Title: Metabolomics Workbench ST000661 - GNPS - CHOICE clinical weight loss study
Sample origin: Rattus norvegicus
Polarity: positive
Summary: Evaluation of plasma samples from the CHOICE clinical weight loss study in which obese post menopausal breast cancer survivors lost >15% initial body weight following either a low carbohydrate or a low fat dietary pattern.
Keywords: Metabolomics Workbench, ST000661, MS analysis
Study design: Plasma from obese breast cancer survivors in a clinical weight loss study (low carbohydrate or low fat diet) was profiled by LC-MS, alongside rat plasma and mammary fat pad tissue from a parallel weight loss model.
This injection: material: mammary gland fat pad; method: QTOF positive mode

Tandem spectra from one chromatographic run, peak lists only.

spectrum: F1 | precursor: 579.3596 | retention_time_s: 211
233.0512 (2)  328.0386 (2)
363.2587 (47)  381.2670 (12)
385.2313 (2)  445.3706 (3)
483.3144 (7)  501.3342 (15)
519.3356 (5)  537.3371 (2)
543.3333 (16)  561.2541 (2)
561.3488 (17)  579.3566 (100)
END

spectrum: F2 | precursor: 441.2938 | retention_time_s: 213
112.9907 (1)  281.0526 (2)
303.1999 (2)  305.2153 (5)
307.2321 (26)  321.2210 (2)
323.2234 (1)  325.2425 (2)
333.2439 (2)  363.2572 (5)
381.2691 (55)  385.2426 (2)
423.3536 (3)  441.2915 (100)
END

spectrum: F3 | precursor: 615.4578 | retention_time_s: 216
89.0598 (4)  133.0855 (10)
177.1107 (2)  195.0363 (4)
355.0614 (5)  490.0617 (3)
495.2429 (5)  555.1765 (4)
555.2589 (4)  555.3068 (4)
580.1010 (4)  606.9224 (4)
606.9479 (22)  615.4582 (100)
END

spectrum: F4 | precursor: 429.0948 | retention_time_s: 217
116.9683 (14)  147.0687 (14)
184.0749 (47)  193.0220 (23)
195.0370 (28)  235.0687 (19)
237.0805 (12)  324.9884 (18)
332.2318 (18)  341.0124 (15)
341.0313 (23)  369.0526 (15)
371.0540 (61)  429.0927 (100)
END

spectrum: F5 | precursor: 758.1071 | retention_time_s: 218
135.0638 (3)  197.0789 (14)
259.0938 (8)  583.1727 (3)
584.9866 (100)  603.0024 (4)
645.0266 (4)  647.0034 (74)
647.0552 (2)  663.0329 (62)
663.0676 (2)  723.0673 (70)
741.0744 (8)  758.1047 (57)
END

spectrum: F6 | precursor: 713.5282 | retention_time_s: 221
59.0642 (4)  184.0786 (1)
329.0981 (1)  409.0666 (2)
519.3402 (2)  519.3568 (2)
541.1570 (4)  541.1807 (1)
597.2225 (21)  651.2142 (2)
653.2837 (100)  653.5129 (1)
685.4930 (1)  695.4128 (1)
END

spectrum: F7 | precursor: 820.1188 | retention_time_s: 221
197.0807 (14)  259.0935 (7)
626.1823 (4)  646.9526 (5)
646.9994 (100)  665.0026 (3)
709.0180 (65)  725.0449 (42)
771.0410 (6)  785.0177 (4)
785.0795 (47)  785.1595 (5)
803.0903 (10)  820.1223 (45)
END

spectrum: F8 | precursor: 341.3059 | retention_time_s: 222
57.0793 (10)  71.0896 (2)
81.0662 (4)  81.0738 (6)
97.1002 (5)  109.0715 (4)
109.0973 (2)  229.0414 (7)
265.2522 (6)  267.2717 (8)
341.3093 (100)
END

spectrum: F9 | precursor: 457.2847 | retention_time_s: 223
109.1003 (3)  149.1261 (9)
151.0755 (1)  289.0994 (14)
314.9880 (4)  323.2279 (56)
337.2406 (9)  341.2344 (4)
345.1613 (28)  397.2628 (5)
401.2261 (46)  440.3614 (3)
457.2866 (100)
END

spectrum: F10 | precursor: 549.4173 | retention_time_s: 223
89.0606 (2)  133.0864 (10)
175.1020 (7)  177.1145 (6)
195.0350 (6)  221.1298 (3)
267.1630 (5)  279.2339 (4)
293.2151 (9)  311.2924 (4)
473.3683 (2)  491.2346 (7)
540.8970 (14)  549.4120 (100)
END

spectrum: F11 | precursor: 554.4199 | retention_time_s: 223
59.0642 (22)  59.0725 (7)
223.0645 (14)  265.0166 (5)
266.9998 (11)  341.0147 (8)
355.0686 (33)  371.1048 (41)
494.3550 (6)  519.1245 (6)
536.3669 (6)  536.4175 (4)
537.1539 (5)  554.4175 (100)
END

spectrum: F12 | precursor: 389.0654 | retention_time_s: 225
116.9684 (31)  134.9785 (5)
152.9888 (2)  195.0363 (100)
329.0057 (2)  371.0547 (18)
389.0655 (6)
END

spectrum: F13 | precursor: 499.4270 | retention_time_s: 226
59.0610 (29)  59.0684 (11)
195.1437 (42)  206.1301 (43)
259.0950 (54)  361.3124 (28)
397.2379 (30)  439.2540 (63)
439.2852 (94)  469.3705 (32)
499.4204 (100)
END

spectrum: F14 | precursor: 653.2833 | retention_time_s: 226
195.0349 (3)  409.0701 (6)
541.1707 (5)  597.2244 (17)
597.2524 (5)  653.2888 (100)
END

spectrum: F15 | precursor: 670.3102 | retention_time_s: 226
195.0320 (2)  195.0467 (4)
392.2884 (3)  441.9915 (5)
541.1641 (10)  597.2178 (41)
629.2528 (4)  653.2912 (100)
670.3116 (33)
END

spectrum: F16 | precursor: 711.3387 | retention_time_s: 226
135.0621 (6)  197.0788 (3)
198.0809 (2)  427.0220 (4)
463.9981 (2)  517.3532 (100)
526.0192 (3)  538.0167 (9)
616.0616 (9)  651.3701 (1)
676.0629 (3)  676.1124 (4)
694.1115 (5)  711.3385 (2)
END

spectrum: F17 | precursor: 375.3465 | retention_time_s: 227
89.0759 (12)  133.0842 (7)
148.8910 (8)  151.0962 (12)
195.0359 (4)  217.0159 (24)
232.9808 (5)  293.0048 (27)
314.9896 (100)  315.0104 (11)
END

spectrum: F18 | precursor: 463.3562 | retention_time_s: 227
156.0659 (49)  167.0733 (18)
175.1104 (12)  195.0365 (13)
196.0873 (13)  205.0951 (14)
319.3326 (17)  342.0164 (12)
369.3464 (24)  375.2922 (18)
389.2373 (12)  403.3532 (13)
430.3499 (26)  445.3659 (100)
END

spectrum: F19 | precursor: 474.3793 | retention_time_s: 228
116.9643 (5)  119.1021 (14)
133.1061 (15)  135.1187 (5)
173.0797 (51)  237.0897 (7)
341.3108 (100)  439.3447 (73)
439.3858 (28)  457.3691 (14)
END

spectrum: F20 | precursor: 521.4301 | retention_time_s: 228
59.0604 (17)  83.0873 (20)
116.9696 (16)  121.1095 (32)
125.0621 (33)  153.0524 (18)
155.0790 (100)  195.0320 (56)
417.3314 (30)  419.3492 (82)
461.3214 (63)  503.3839 (16)
503.3972 (49)  519.7561 (33)
END

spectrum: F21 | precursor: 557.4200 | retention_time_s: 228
59.0640 (18)  120.0786 (3)
195.0335 (8)  221.1507 (1)
291.1680 (1)  321.3226 (11)
363.3768 (15)  497.3751 (7)
522.3904 (20)  539.3978 (4)
557.4172 (100)
END

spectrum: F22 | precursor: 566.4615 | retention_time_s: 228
134.0294 (9)  184.0752 (14)
195.0351 (17)  196.0427 (5)
311.2966 (100)  329.0086 (12)
330.0068 (9)  371.0552 (14)
372.0581 (42)  531.4031 (16)
548.3879 (25)  549.4066 (10)
549.4462 (14)  566.4600 (70)
END

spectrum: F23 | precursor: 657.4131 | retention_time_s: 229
195.0336 (100)  206.0558 (9)
393.2985 (12)  463.3545 (94)
597.2293 (61)  616.1865 (46)
END

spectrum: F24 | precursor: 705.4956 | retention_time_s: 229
195.0359 (8)  211.0308 (2)
221.1266 (2)  391.2032 (2)
449.2558 (4)  505.3233 (2)
571.3881 (3)  575.1962 (2)
575.3619 (2)  617.4045 (16)
687.3080 (3)  687.4892 (11)
688.3004 (42)  705.4883 (100)
END

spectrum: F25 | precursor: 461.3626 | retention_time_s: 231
125.0577 (7)  153.0534 (25)
165.0898 (5)  167.0721 (4)
279.2072 (3)  293.2141 (6)
335.2575 (8)  401.3517 (7)
405.3034 (4)  419.3539 (35)
419.3795 (3)  425.3432 (5)
443.3520 (16)  461.3603 (100)
END

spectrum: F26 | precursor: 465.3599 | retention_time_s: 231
139.0370 (84)  195.0302 (100)
447.3825 (91)
END

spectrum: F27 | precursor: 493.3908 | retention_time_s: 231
95.0852 (9)  116.9705 (8)
127.0749 (8)  191.1028 (13)
195.0381 (23)  207.2066 (13)
209.1177 (14)  363.3393 (9)
387.3765 (5)  405.3375 (5)
433.3665 (24)  451.3677 (20)
475.3374 (36)  493.3839 (100)
END

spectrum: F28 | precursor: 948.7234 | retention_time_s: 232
89.0633 (1)  133.0872 (1)
177.1138 (1)  184.0734 (2)
265.2780 (1)  631.5295 (1)
856.5627 (1)  930.5414 (1)
931.7042 (6)  945.7388 (4)
948.7214 (100)
END

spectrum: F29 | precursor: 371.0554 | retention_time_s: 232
73.0483 (20)  116.9687 (36)
195.0365 (69)  250.9660 (17)
252.9542 (4)  265.0201 (6)
266.9989 (95)  268.9492 (12)
281.0513 (13)  285.0082 (5)
310.9946 (10)  329.0116 (18)
355.0708 (100)  371.0557 (71)
END

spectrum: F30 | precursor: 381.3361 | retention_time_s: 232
149.0212 (8)  157.1024 (8)
195.0401 (9)  298.9533 (32)
321.2047 (22)  321.3033 (44)
345.3168 (46)  363.3275 (100)
END

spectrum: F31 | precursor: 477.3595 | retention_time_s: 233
99.0424 (12)  151.1095 (14)
169.0516 (12)  195.0373 (45)
295.1982 (15)  333.2341 (12)
379.3554 (28)  417.1471 (18)
417.3272 (14)  417.3863 (32)
427.3705 (9)  459.3392 (33)
459.3997 (19)  477.3554 (100)
END

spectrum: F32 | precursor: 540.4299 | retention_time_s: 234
81.0714 (3)  121.1012 (3)
241.1230 (4)  241.1438 (3)
253.1138 (2)  274.0658 (18)
340.3309 (8)  341.0534 (5)
505.3797 (6)  505.4022 (29)
522.5078 (2)  523.3627 (2)
523.3943 (3)  540.4263 (100)
END

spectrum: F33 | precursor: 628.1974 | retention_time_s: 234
207.0326 (7)  223.0642 (31)
241.0749 (4)  266.9998 (23)
281.0518 (24)  297.0833 (11)
341.0190 (22)  355.0716 (100)
371.1028 (92)  429.0903 (20)
445.1214 (33)  593.1580 (9)
611.1685 (6)  628.1970 (37)
END

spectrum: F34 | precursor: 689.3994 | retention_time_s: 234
116.9691 (7)  147.0723 (7)
149.0460 (10)  195.0376 (73)
207.0328 (18)  223.0620 (20)
265.0186 (14)  267.0000 (61)
281.0496 (60)  341.0173 (42)
355.0733 (100)  360.0262 (9)
371.0999 (16)  689.4069 (25)
END

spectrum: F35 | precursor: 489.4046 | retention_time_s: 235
195.0345 (22)  321.1278 (15)
324.9853 (10)  400.3548 (6)
400.9830 (12)  429.0921 (39)
429.3355 (12)  429.3693 (17)
471.3878 (100)  471.4081 (44)
489.4076 (45)
END

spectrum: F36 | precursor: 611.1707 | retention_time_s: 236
73.0495 (5)  223.0653 (28)
225.0399 (5)  266.9973 (25)
281.0478 (16)  324.9980 (6)
341.0188 (24)  355.0712 (100)
356.0737 (6)  369.9365 (10)
371.1053 (92)  429.0834 (4)
445.1230 (23)  593.1564 (29)
END

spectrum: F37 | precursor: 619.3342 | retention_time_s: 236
116.9678 (12)  195.0371 (100)
195.0522 (15)  232.9779 (8)
341.0145 (5)  601.4395 (27)
619.3433 (58)
END

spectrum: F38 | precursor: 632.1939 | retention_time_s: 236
225.0627 (22)  268.9962 (16)
283.0498 (16)  356.0711 (21)
357.0689 (66)  358.0681 (35)
359.0663 (41)  372.1038 (21)
373.1008 (82)  374.1010 (30)
375.0992 (53)  447.1195 (19)
449.1213 (29)  632.1943 (100)
END

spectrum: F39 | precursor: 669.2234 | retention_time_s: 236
59.0628 (33)  253.1940 (1)
339.8875 (2)  355.8724 (1)
441.9867 (12)  475.0688 (2)
618.0049 (7)  635.0098 (2)
635.9991 (1)  669.2256 (100)
END

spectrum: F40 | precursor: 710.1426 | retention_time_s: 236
73.0457 (8)  135.0619 (42)
197.0792 (11)  462.9952 (8)
525.0180 (19)  536.9653 (6)
537.0198 (86)  599.0360 (100)
615.0552 (6)  615.0782 (22)
650.1083 (14)  650.1375 (4)
675.1008 (10)  710.1416 (64)
END

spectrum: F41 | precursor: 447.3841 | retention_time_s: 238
123.1195 (3)  165.0912 (4)
195.0361 (10)  253.0852 (3)
307.2984 (4)  343.0193 (8)
377.2899 (4)  387.3570 (8)
401.3725 (9)  429.3358 (8)
429.3691 (18)  429.3967 (4)
431.0928 (10)  447.3801 (100)
END

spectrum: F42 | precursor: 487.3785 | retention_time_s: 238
146.8772 (26)  195.0397 (18)
232.9724 (4)  232.9849 (7)
250.9911 (14)  286.2344 (10)
293.2898 (37)  293.3026 (30)
324.9050 (16)  427.0140 (100)
427.0381 (24)  445.0360 (6)
END

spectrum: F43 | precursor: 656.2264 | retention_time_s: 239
165.0895 (24)  177.1257 (25)
195.0459 (13)  462.3250 (100)
END

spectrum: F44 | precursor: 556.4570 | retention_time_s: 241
283.0497 (24)  362.3630 (24)
401.3414 (20)  405.3764 (25)
419.3587 (37)  443.3517 (15)
451.3369 (29)  461.3618 (41)
461.4066 (18)  496.3654 (36)
503.4120 (25)  521.3793 (38)
521.4206 (100)  556.4528 (98)
END

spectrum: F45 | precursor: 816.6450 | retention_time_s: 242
184.0734 (44)  293.2116 (4)
341.3062 (5)  522.3487 (4)
639.5055 (6)  657.5107 (8)
675.5145 (8)  676.4481 (4)
780.5068 (5)  780.5388 (6)
782.5658 (7)  798.5554 (62)
799.6154 (11)  816.6431 (100)
END

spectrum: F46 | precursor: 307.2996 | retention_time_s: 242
67.0559 (20)  69.0750 (14)
93.0724 (13)  95.0874 (13)
109.1014 (15)  121.1095 (25)
135.1196 (29)  137.1315 (21)
149.1347 (24)  163.1508 (13)
224.0932 (15)  233.2211 (25)
289.2924 (100)  290.2844 (22)
END

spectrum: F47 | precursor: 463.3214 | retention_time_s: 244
139.0415 (8)  156.0649 (33)
157.0676 (8)  166.0898 (17)
195.0538 (10)  204.1073 (9)
281.0575 (7)  403.3643 (12)
417.3707 (9)  418.3764 (7)
427.3532 (9)  428.3621 (29)
445.3902 (100)  446.3690 (19)
END

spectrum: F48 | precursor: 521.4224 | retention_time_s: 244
181.0568 (3)  223.0597 (3)
223.0945 (7)  281.0543 (4)
373.3249 (13)  401.3394 (27)
419.3485 (9)  443.3558 (55)
461.3653 (100)  503.4082 (41)
521.4191 (49)
END

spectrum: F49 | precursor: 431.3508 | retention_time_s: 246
116.9684 (31)  134.9776 (4)
151.0783 (2)  165.0920 (3)
167.0700 (7)  174.1548 (4)
175.1563 (3)  195.0358 (74)
207.1007 (2)  221.1198 (3)
237.0828 (100)  298.2832 (7)
413.3237 (3)  431.3524 (51)
END

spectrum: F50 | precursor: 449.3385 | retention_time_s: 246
59.0639 (100)  195.0339 (7)
197.1231 (18)  255.0001 (15)
255.0267 (20)  390.1944 (19)
431.3681 (20)  431.3914 (20)
END

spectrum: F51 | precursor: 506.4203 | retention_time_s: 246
59.0637 (3)  140.0711 (5)
151.0748 (8)  165.0942 (5)
165.1069 (5)  182.1024 (2)
222.1076 (4)  428.3688 (13)
429.0858 (13)  446.3408 (3)
446.3609 (13)  488.3770 (31)
488.4069 (43)  506.4218 (100)
END

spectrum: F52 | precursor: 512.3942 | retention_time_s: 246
155.0698 (24)  381.3412 (10)
399.3380 (10)  417.3416 (28)
421.3731 (16)  435.3470 (37)
435.3631 (9)  449.3653 (26)
451.3774 (9)  452.3765 (9)
477.3654 (9)  495.3578 (14)
495.3773 (21)  512.3931 (100)
END

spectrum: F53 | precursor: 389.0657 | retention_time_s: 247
116.9684 (32)  134.9782 (5)
152.9895 (2)  195.0360 (100)
329.0088 (2)  371.0549 (16)
389.0656 (5)
END

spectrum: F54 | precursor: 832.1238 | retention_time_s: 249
580.9567 (8)  584.9839 (10)
620.0063 (3)  638.1535 (4)
642.9750 (6)  647.0017 (5)
659.0034 (100)  659.0907 (4)
721.0189 (29)  737.0501 (19)
797.0811 (14)  814.0543 (3)
815.0989 (3)  832.1251 (30)
END

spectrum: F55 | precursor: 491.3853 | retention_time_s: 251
59.0653 (6)  59.0772 (6)
73.0445 (2)  109.0988 (4)
145.0987 (3)  145.1225 (3)
153.0517 (10)  163.0802 (5)
175.1459 (3)  431.1068 (13)
433.3415 (4)  450.3591 (18)
455.3316 (5)  491.3895 (100)
END

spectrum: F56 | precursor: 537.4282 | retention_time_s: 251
59.0641 (35)  182.1527 (2)
195.0335 (1)  281.0495 (1)
343.2333 (3)  400.9870 (2)
477.4065 (2)  479.3786 (5)
519.3398 (1)  519.4025 (4)
519.4122 (6)  520.3851 (2)
537.4279 (100)
END

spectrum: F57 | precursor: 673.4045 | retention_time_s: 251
116.9676 (9)  195.0361 (100)
195.7656 (2)  548.0320 (4)
673.3979 (24)
END

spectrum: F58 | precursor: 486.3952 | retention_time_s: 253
57.0756 (3)  59.0663 (6)
165.0920 (11)  172.1513 (1)
189.0893 (5)  383.1065 (7)
403.3562 (9)  423.3702 (5)
425.3379 (11)  426.3395 (7)
444.3885 (100)  468.3433 (37)
468.3562 (12)  486.3884 (95)
END

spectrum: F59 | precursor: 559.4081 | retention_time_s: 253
59.0637 (10)  195.0405 (9)
370.2323 (4)  403.3222 (21)
442.4197 (9)  517.3560 (19)
518.3578 (100)  524.4089 (14)
536.3409 (5)  541.4017 (44)
542.4410 (29)
END

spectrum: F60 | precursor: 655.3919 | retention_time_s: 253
59.0652 (1)  116.9657 (6)
116.9736 (2)  134.9794 (1)
135.0696 (3)  195.0349 (100)
207.0249 (1)  461.3095 (8)
579.2515 (5)  595.3523 (12)
638.3029 (24)
END

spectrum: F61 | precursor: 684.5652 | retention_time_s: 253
89.0632 (2)  133.0935 (10)
195.0355 (22)  217.0210 (3)
221.1456 (7)  339.2897 (20)
339.3076 (4)  341.0198 (24)
510.9901 (5)  666.4489 (71)
667.5349 (100)
END

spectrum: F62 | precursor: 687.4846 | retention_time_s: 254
59.0649 (1)  195.0395 (4)
195.0593 (3)  475.3377 (5)
602.4308 (3)  669.4967 (10)
687.4821 (100)
END

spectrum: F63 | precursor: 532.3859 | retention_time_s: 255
85.1000 (2)  129.0539 (6)
269.2178 (10)  338.2029 (7)
351.2570 (4)  352.2645 (17)
353.3155 (19)  370.2715 (19)
370.3286 (8)  532.3876 (100)
END

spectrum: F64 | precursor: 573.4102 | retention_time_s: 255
59.0628 (14)  116.9657 (11)
119.0806 (1)  195.0357 (60)
370.3353 (2)  379.3737 (8)
513.1909 (5)  513.3219 (10)
573.4158 (100)
END

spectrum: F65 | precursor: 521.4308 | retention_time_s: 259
59.0641 (25)  177.0544 (6)
195.0338 (6)  207.0333 (29)
223.0638 (47)  281.0517 (49)
297.0907 (10)  299.0631 (14)
317.2852 (14)  431.0690 (6)
461.3602 (21)  503.1081 (11)
503.3581 (41)  521.4333 (100)
END

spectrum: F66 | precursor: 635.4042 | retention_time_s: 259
116.9691 (3)  193.0142 (2)
195.0356 (100)  217.0159 (4)
232.9871 (9)  297.1586 (3)
441.3366 (6)  547.3606 (4)
575.2576 (1)  575.2978 (44)
END

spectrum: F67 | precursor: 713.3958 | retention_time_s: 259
177.0523 (5)  217.0176 (5)
347.2939 (6)  501.3580 (47)
517.7453 (3)  519.3676 (100)
539.0233 (4)  540.0176 (7)
602.0327 (8)  653.2831 (4)
669.2974 (7)  678.1016 (11)
696.1219 (5)  713.3954 (44)
END

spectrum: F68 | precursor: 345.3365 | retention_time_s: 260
57.0386 (29)  57.0721 (6)
57.0792 (6)  71.0880 (22)
75.0473 (30)  75.0605 (7)
85.1031 (7)  93.0562 (41)
116.9667 (4)  203.1092 (10)
328.0741 (9)  345.3339 (100)
END

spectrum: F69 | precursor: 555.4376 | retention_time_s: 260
59.0631 (41)  195.0348 (20)
217.0213 (5)  264.2693 (4)
265.2700 (14)  282.0568 (3)
356.0720 (13)  361.3255 (43)
435.2084 (5)  435.2423 (3)
537.4951 (6)  537.5554 (4)
538.1573 (4)  555.4294 (100)
END

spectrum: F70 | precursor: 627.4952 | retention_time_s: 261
59.0640 (100)  129.0872 (18)
195.0353 (81)  196.0441 (11)
239.0026 (54)  239.0880 (12)
437.3505 (48)  567.2437 (55)
567.4402 (37)  586.2853 (56)
END

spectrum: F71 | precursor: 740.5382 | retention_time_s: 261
184.0700 (26)  400.9745 (25)
467.2823 (27)  491.3865 (21)
494.3318 (14)  533.4310 (22)
587.4711 (23)  599.4742 (100)
599.5018 (85)  599.5256 (35)
682.4836 (16)  705.5284 (88)
705.5751 (75)  722.5106 (34)
END

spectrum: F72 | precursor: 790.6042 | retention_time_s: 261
124.9996 (1)  184.0733 (86)
650.4401 (1)  702.4730 (9)
754.1501 (1)  754.5410 (9)
755.5580 (2)  756.5560 (81)
772.5515 (100)  773.5646 (3)
END

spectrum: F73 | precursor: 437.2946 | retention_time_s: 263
59.0649 (5)  59.0849 (2)
170.9912 (2)  195.0397 (6)
232.9759 (2)  377.2137 (11)
377.2760 (100)  377.3038 (3)
378.2788 (10)  395.2824 (7)
419.3560 (3)
END

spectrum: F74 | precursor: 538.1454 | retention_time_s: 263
191.0062 (2)  207.0322 (49)
223.0642 (100)  225.0444 (6)
281.0518 (89)  297.0839 (12)
299.0619 (23)  326.9644 (3)
341.0181 (2)  415.0328 (3)
503.0974 (3)  503.1122 (7)
521.1208 (45)  538.1456 (28)
END

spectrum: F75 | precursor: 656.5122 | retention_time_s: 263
195.0367 (64)  196.0387 (11)
227.1305 (13)  311.2555 (15)
351.2547 (14)  427.3594 (8)
462.3919 (15)  467.3727 (8)
481.3589 (7)  587.4756 (20)
593.2931 (7)  605.4954 (10)
621.4783 (23)  656.5189 (100)
END

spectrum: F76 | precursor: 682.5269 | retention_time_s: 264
227.1281 (7)  319.2238 (4)
337.2775 (12)  351.2517 (5)
383.2425 (4)  491.3828 (5)
493.3819 (14)  507.3623 (4)
604.0427 (5)  613.4852 (5)
631.5163 (6)  647.4852 (10)
664.4905 (10)  682.5259 (100)
END

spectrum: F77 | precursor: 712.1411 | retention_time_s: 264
135.0612 (52)  197.0784 (18)
455.1675 (39)  527.0067 (16)
538.0334 (15)  539.0225 (100)
601.0244 (38)  601.0469 (35)
617.0706 (33)  617.1000 (35)
677.0988 (21)  677.2161 (33)
677.2371 (16)  712.1420 (95)
END

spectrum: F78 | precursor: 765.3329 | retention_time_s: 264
232.9802 (1)  282.0499 (2)
324.9063 (8)  425.6508 (4)
427.0133 (67)  445.0070 (2)
445.0259 (5)  571.3057 (11)
705.4969 (3)  765.3378 (100)
END

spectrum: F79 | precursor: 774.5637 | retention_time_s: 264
184.0738 (18)  185.0762 (1)
186.0764 (1)  533.4280 (1)
615.4983 (2)  633.5128 (2)
636.4309 (1)  663.0484 (1)
676.4998 (1)  739.5266 (1)
740.5313 (1)  756.5582 (50)
772.0929 (1)  774.5604 (100)
END

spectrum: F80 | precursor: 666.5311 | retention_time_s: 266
227.1269 (11)  277.2161 (6)
337.2741 (27)  351.2561 (16)
435.3499 (11)  491.3712 (23)
497.7573 (10)  507.3655 (15)
531.3975 (22)  613.4825 (50)
631.4851 (39)  631.5022 (25)
648.5180 (15)  666.5266 (100)
END

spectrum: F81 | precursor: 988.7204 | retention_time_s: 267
277.2242 (28)  293.2090 (46)
521.3468 (35)  543.3627 (35)
643.4532 (100)  659.4473 (97)
660.4529 (55)  661.4601 (32)
813.5601 (31)  829.5307 (28)
853.5836 (46)  935.6698 (41)
953.6506 (38)  953.6777 (57)
END

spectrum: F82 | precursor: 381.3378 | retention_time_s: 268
69.0692 (11)  69.0761 (16)
97.0303 (13)  114.0589 (63)
115.0595 (28)  139.0744 (23)
153.0909 (16)  175.1507 (35)
195.0344 (35)  237.1606 (40)
260.9548 (11)  321.3232 (35)
363.3047 (25)  363.3332 (100)
END

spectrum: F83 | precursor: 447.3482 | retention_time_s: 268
137.0959 (6)  139.0397 (4)
163.0734 (5)  177.0915 (24)
181.0486 (4)  289.2136 (5)
369.3478 (4)  373.3086 (3)
387.3635 (20)  401.3745 (11)
411.3659 (6)  419.3557 (5)
429.3735 (100)  447.3507 (42)
END

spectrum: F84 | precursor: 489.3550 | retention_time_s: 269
163.0347 (6)  232.9854 (2)
400.9832 (11)  429.3318 (24)
447.3502 (24)  489.3568 (100)
END

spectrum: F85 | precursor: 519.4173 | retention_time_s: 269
59.0633 (24)  59.0702 (5)
124.9988 (4)  177.0541 (40)
182.1535 (40)  347.2911 (13)
361.3285 (57)  375.3160 (48)
459.3276 (56)  501.3542 (100)
502.4561 (24)
END

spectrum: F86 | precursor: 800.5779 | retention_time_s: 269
163.1469 (1)  184.0736 (18)
185.0759 (2)  303.3056 (3)
321.3163 (2)  338.3429 (6)
391.2470 (1)  445.3683 (3)
463.3792 (3)  641.5157 (3)
764.5201 (1)  764.5492 (1)
782.5673 (68)  800.5735 (100)
END

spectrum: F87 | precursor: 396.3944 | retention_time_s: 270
59.0635 (100)  71.0861 (1)
101.0600 (2)  119.0707 (2)
149.0244 (18)  149.1391 (2)
202.0477 (3)  240.2367 (2)
261.1530 (2)  338.3436 (11)
378.2977 (1)  379.2082 (6)
379.2943 (3)  396.3927 (23)
END

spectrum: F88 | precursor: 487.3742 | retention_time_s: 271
146.8770 (6)  151.0771 (8)
165.0947 (16)  203.1032 (5)
217.1239 (7)  232.9796 (13)
427.0190 (55)  427.3692 (6)
445.0399 (6)  445.3682 (100)
445.3948 (22)  469.3294 (36)
469.3589 (17)  485.8673 (6)
END

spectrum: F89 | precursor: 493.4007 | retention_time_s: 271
59.0632 (33)  59.0775 (14)
71.0867 (1)  195.0406 (6)
392.2666 (32)  412.0992 (3)
417.3720 (11)  433.0217 (8)
433.3770 (3)  448.3589 (6)
452.2935 (17)  475.3685 (3)
493.3945 (100)
END

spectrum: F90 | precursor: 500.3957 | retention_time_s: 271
99.0472 (6)  307.2978 (7)
363.3289 (19)  363.3488 (8)
371.8613 (11)  379.3487 (19)
379.3668 (15)  381.3387 (16)
389.3350 (28)  407.3466 (14)
423.3471 (6)  444.3720 (9)
449.3652 (28)  500.3938 (100)
END

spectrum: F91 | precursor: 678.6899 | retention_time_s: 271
304.3057 (7)  305.3127 (11)
322.3216 (15)  323.3256 (13)
338.2771 (5)  338.3404 (44)
339.3473 (100)  340.3488 (86)
341.0926 (13)  341.3539 (31)
396.2459 (3)  518.3617 (4)
580.5570 (15)  678.6926 (64)
END
